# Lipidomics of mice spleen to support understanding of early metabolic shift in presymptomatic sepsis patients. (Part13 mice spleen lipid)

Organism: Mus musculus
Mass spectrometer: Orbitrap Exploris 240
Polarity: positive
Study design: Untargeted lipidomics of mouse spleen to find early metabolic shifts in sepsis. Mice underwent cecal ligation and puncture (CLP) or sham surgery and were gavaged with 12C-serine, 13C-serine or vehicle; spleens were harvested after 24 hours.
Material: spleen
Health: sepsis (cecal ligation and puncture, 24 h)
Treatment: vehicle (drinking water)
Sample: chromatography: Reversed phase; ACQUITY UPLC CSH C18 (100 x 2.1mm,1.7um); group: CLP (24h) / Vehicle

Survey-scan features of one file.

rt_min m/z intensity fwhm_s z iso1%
8.08 850.251 1.6e7 9 1 77
8.09 925.365 3.6e6 11 - -
8.13 766.538 2.4e7 9 1 48
8.18 753.613 7.4e7 9 1 44
8.18 880.262 1.8e7 8 1 81
8.18 908.293 1.5e7 9 1 90
8.19 852.230 3.3e7 8 1 83
8.19 752.607 4.6e6 9 - -
8.19 817.192 4.4e6 7 1 82
8.20 894.278 7.1e6 9 1 79
8.20 857.185 6.0e6 9 1 80
8.20 873.160 5.0e6 8 1 89
8.21 818.606 1.3e7 10 1 50
8.23 810.600 1.4e7 10 1 49
8.23 716.523 7.9e6 9 1 43
8.24 784.585 3.3e7 12 1 49
8.24 746.570 5.8e6 12 1 42
8.25 766.575 1.9e7 9 1 52
8.29 776.232 7.3e6 9 1 77
8.31 748.528 3.2e7 9 1 46
8.48 796.585 4.7e6 9 1 51
8.49 742.538 5.1e6 10 1 48
8.56 774.543 6.1e6 13 1 51
8.68 768.590 3.0e7 11 1 48
8.69 954.154 4.3e6 9 1 91
8.84 772.585 3.6e6 11 1 48
8.87 794.606 4.3e7 12 1 51
8.98 1104.170 5.6e6 11 1 98
8.99 724.528 6.4e7 9 1 46
8.99 810.601 4.0e7 10 1 51
9.06 744.590 2.5e7 13 - -
9.06 731.606 1.3e7 10 1 45
9.09 834.600 5.0e7 10 1 52
9.09 745.593 1.1e7 12 - -
9.15 756.551 3.1e7 10 - -
9.15 750.543 2.4e7 13 - -
9.15 772.525 7.7e6 11 1 42
9.16 1468.132 7.0e6 7 1 92
9.17 734.569 7.1e8 9 1 45
9.19 757.554 1.4e7 10 1 28
9.19 751.546 1.1e7 13 1 30
9.19 202.078 4.6e6 12 1 12
9.20 840.575 8.3e6 9 1 45
9.23 837.618 4.0e6 18 1 29
9.25 770.605 1.4e7 11 1 53
9.46 760.585 3.6e8 12 1 46
9.46 782.567 1.8e7 12 1 49
9.46 798.541 4.1e6 10 1 47
9.54 818.279 1.5e8 9 1 78
9.54 846.311 6.0e6 9 1 86
9.57 610.184 2.3e7 9 1 58
9.57 926.251 6.1e6 11 1 92
9.58 897.185 9.2e6 10 - -
9.69 538.519 1.1e7 8 1 36
9.70 520.509 7.3e6 8 1 37
9.70 560.501 6.3e6 8 1 36
9.70 768.554 4.6e6 10 - -
9.73 790.560 5.5e6 12 1 49
9.77 792.554 3.3e7 9 1 50
9.78 810.600 2.5e8 9 1 51
9.78 832.582 1.1e7 9 1 54
9.80 786.601 7.0e7 12 1 49
9.85 894.187 6.6e7 9 1 85
9.85 834.220 1.8e7 9 1 74
9.85 950.249 4.2e6 10 1 86
9.87 836.616 1.6e7 11 1 51
9.87 922.218 1.5e7 9 1 81
9.87 936.233 5.6e6 9 1 87
10.16 1013.269 6.0e6 9 1 95
10.18 984.237 1.4e7 9 1 95
10.19 786.601 9.7e7 11 1 49
10.23 812.616 8.8e6 17 1 49
10.23 1012.268 7.0e6 10 - -
10.23 718.538 4.0e6 13 1 48
10.30 1044.204 1.2e7 11 1 99
10.41 774.253 4.3e7 8 1 72
10.43 864.250 6.7e6 10 1 54
10.44 855.149 4.5e6 8 1 66
10.44 876.266 3.6e6 9 - -
10.45 834.220 1.1e8 10 1 79
10.47 862.251 1.2e7 9 1 77
10.47 817.193 9.6e6 10 1 77
10.51 1055.352 2.1e7 10 1 85
10.51 1019.218 5.5e6 10 1 80
10.51 718.575 3.8e6 12 1 53
10.52 998.289 6.8e8 10 1 94
10.52 1026.320 2.8e7 11 1 83
10.52 1054.352 2.0e7 11 - -
10.52 1040.334 8.6e6 10 1 88
10.53 202.078 1.1e7 11 1 14
10.54 768.554 9.0e7 10 1 47
10.54 1000.178 3.8e6 10 1 56
10.55 737.546 1.0e8 10 1 27
10.55 682.487 5.8e6 9 - -
10.56 686.439 5.4e6 11 - -
10.58 1398.989 1.2e7 8 1 93
10.58 1342.927 5.7e6 7 1 106
10.58 739.552 5.5e6 10 1 18
10.59 736.543 2.0e8 10 - -
10.59 663.454 6.3e7 10 1 45
